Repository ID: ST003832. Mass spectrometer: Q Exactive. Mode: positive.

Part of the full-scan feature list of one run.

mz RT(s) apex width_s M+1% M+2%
772.583 91 2.0e6 21 50 -
772.620 91 1.8e6 20 51 -
838.628 91 1.7e6 14 58 -
744.553 91 1.7e6 35 55 -
780.553 91 1.7e6 18 56 -
856.582 91 1.7e6 17 55 -
774.598 91 1.6e6 21 52 10
774.635 91 1.5e6 42 55 16
766.573 91 1.3e6 17 51 -
858.598 91 1.3e6 15 50 -
792.589 91 1.2e6 15 52 -
87.511 91 8.3e5 18 - -
796.583 91 7.3e5 21 60 -
149.023 91 7.2e5 29 - -
90.066 91 6.8e5 11 - -
800.614 91 6.8e5 20 63 27
89.842 91 6.6e5 17 - -
792.553 91 5.2e5 15 59 -
822.635 91 5.1e5 14 72 -
732.553 92 2.2e7 21 43 17
746.605 92 5.2e6 21 45 14
718.573 92 4.7e6 20 40 18
806.568 92 3.7e6 17 50 -
706.537 92 3.1e6 21 39 14
730.538 92 2.9e6 20 51 -
814.630 92 2.4e6 20 56 21
84.508 92 2.1e6 20 5 -
756.552 92 1.9e6 17 46 -
744.590 92 1.9e6 21 54 -
770.602 92 1.6e6 20 38 -
256.850 92 1.1e6 17 60 -
184.073 92 1.1e6 26 7 -
716.558 92 1.1e6 18 42 -
84.620 92 9.9e5 20 7 -
718.537 92 9.7e5 26 46 -
84.284 92 7.8e5 20 - -
862.626 92 7.4e5 30 48 -
754.536 92 6.2e5 21 57 -
87.623 92 6.1e5 11 - -
798.597 92 5.9e5 17 43 -
700.571 92 5.3e5 24 - -
86.951 92 4.9e5 18 - -
81.394 94 1.1e6 20 - -
300.198 94 4.9e5 17 54 -
704.522 95 1.6e6 23 57 -
393.286 97 1.5e7 15 25 3
703.574 97 7.5e6 36 43 11
376.259 97 5.4e6 15 21 2
434.312 97 2.4e6 15 24 -
118.086 97 1.1e6 32 - -
701.556 97 1.0e6 21 - -
352.160 97 7.6e5 12 - -
243.183 98 4.2e6 15 33 -
524.371 104 1.0e6 27 27 -
160.043 106 1.5e6 49 8 -
496.340 106 5.8e5 35 33 -
335.106 107 2.7e6 41 17 5
176.071 107 7.3e5 14 13 -
178.123 112 1.1e6 74 - -
87.399 114 6.8e5 24 - -
813.681 118 7.0e5 58 - -
226.180 130 1.8e6 47 14 -
244.191 132 1.4e6 47 16 -
440.120 142 3.1e6 21 17 4
424.125 142 2.6e6 24 15 4
439.124 142 6.9e5 29 - -
423.129 142 6.1e5 29 - -
429.081 144 7.0e5 37 19 -
195.123 149 1.4e6 37 9 -
601.237 150 5.6e5 40 23 -
502.157 155 2.2e6 59 - -
501.161 155 5.5e5 52 - -
452.120 156 5.1e5 61 20 -
507.113 159 6.4e5 55 - -
529.095 161 5.6e5 56 - -
151.097 165 8.1e5 32 7 -
469.134 167 1.6e6 135 - -
468.115 167 5.1e5 43 17 -
171.077 168 1.0e6 32 - -
470.131 170 6.8e6 131 17 4
170.045 170 2.4e6 18 8 -
188.055 170 1.7e6 30 8 -
519.184 170 8.2e5 50 20 -
134.081 171 9.7e5 33 7 -
410.109 173 1.5e6 42 15 4
170.045 174 2.1e6 15 - -
442.136 174 2.0e6 30 17 4
90.055 174 7.3e5 24 - -
441.139 176 5.0e5 35 - -
144.982 181 1.1e7 30 4 36
192.087 181 5.7e6 32 8 1
123.055 181 9.1e5 26 - -
103.955 181 5.9e5 27 - -
233.915 182 6.2e6 18 5 85
475.086 182 1.5e6 77 19 -
237.911 182 1.2e6 18 - -
324.845 182 7.6e5 17 - -
322.847 182 6.4e5 17 - -
430.098 190 1.5e6 12 15 -
429.102 190 7.8e5 14 - -
326.125 191 2.5e7 15 11 2
325.129 191 6.0e6 17 - -
309.098 191 3.1e6 15 12 3
272.060 191 1.4e6 41 - -
331.080 191 9.8e5 18 - -
308.102 191 8.1e5 14 - -
484.163 191 7.4e5 9 15 -
367.151 191 6.9e5 12 14 -
187.071 191 5.6e5 39 - -
127.039 193 8.8e5 27 - -
311.073 193 5.7e5 29 - -
289.091 194 1.6e6 29 17 77
359.075 196 5.9e5 21 - -
185.092 197 5.6e6 30 9 -
354.120 199 6.0e6 21 13 3
353.123 199 1.4e6 21 - -
222.097 199 1.3e6 26 9 -
319.083 199 5.4e5 20 - -
113.071 200 4.6e6 21 6 -
170.081 200 2.7e6 23 - -
127.087 206 2.8e6 21 7 -
232.154 206 1.4e6 30 11 -
118.086 221 1.4e6 120 - -
338.125 221 8.1e5 20 11 -
252.107 227 8.1e5 25 13 -
180.087 229 6.2e7 42 7 1
157.097 232 1.3e7 22 8 -
162.076 233 8.5e5 43 8 -
143.082 235 6.6e6 7 - -
130.050 238 6.5e5 27 - -
136.062 239 2.5e7 21 5 -
143.082 239 8.1e6 15 7 -
488.142 239 7.2e6 48 17 -
456.115 239 4.5e6 51 17 -
438.104 239 1.8e6 61 - -
487.145 239 1.8e6 46 - -
381.118 239 1.3e6 45 - -
387.070 239 7.5e5 46 - -
505.168 239 5.1e5 57 - -
125.071 241 6.9e5 325 - -
455.119 244 1.1e6 51 - -
217.082 245 1.9e6 24 9 -
335.106 245 9.6e5 75 - -
493.097 248 1.2e6 46 - -
199.071 248 5.5e5 22 - -
382.114 251 4.8e6 45 15 4
117.085 253 4.6e6 21 4 -
426.104 253 1.9e6 24 14 -
176.114 256 6.8e6 6 - -
289.055 257 9.7e6 30 12 2
240.071 257 2.1e6 36 7 -
471.098 257 9.6e5 31 - -
245.027 257 7.0e5 49 - -
166.086 258 1.5e7 7 - -
469.098 258 1.4e6 33 - -
176.114 260 2.3e7 6 - -
220.118 260 5.4e6 51 - -
782.568 260 9.8e5 46 51 -
784.583 260 9.0e5 51 48 -
424.089 260 5.4e5 54 - -
732.553 261 2.6e6 51 45 22
758.567 261 1.7e6 51 45 -
810.599 261 1.7e6 51 - -
475.050 261 7.1e5 40 18 -
511.121 261 5.7e5 27 - -
470.095 263 5.8e6 31 - -
245.095 263 6.7e5 43 - -
618.146 264 1.0e6 21 30 -
464.161 266 1.4e6 25 - -
628.174 266 1.2e6 21 18 -
221.121 266 5.3e5 49 - -
148.060 267 1.7e6 16 - -
454.134 269 1.0e6 27 - -
201.087 269 8.0e5 42 - -
126.101 269 7.8e5 27 - -
176.114 270 4.3e7 24 - -
166.086 270 3.0e7 24 10 -
129.105 270 1.8e7 27 - -
120.081 270 9.5e6 25 7 -
175.110 270 3.9e6 27 - -
398.109 270 2.1e6 45 - -
172.106 270 1.9e6 25 - -
128.101 270 1.6e6 25 - -
586.200 270 1.3e6 31 - -
576.173 272 8.9e5 34 - -
397.113 272 5.6e5 46 - -
148.061 279 2.6e6 12 - -
409.113 282 5.8e5 63 - -
410.109 284 2.3e6 63 - -
206.066 284 5.9e5 136 - -
428.120 285 8.8e6 52 15 4
427.124 285 2.1e6 51 - -
132.102 291 2.4e6 4 - -
148.061 293 3.1e6 19 6 -
433.075 293 1.9e6 66 16 4
132.102 296 8.1e6 5 - -
247.092 299 8.5e5 30 9 -
132.102 302 1.8e7 7 - -
139.119 302 9.4e6 9 - -
173.092 302 8.2e6 22 8 1
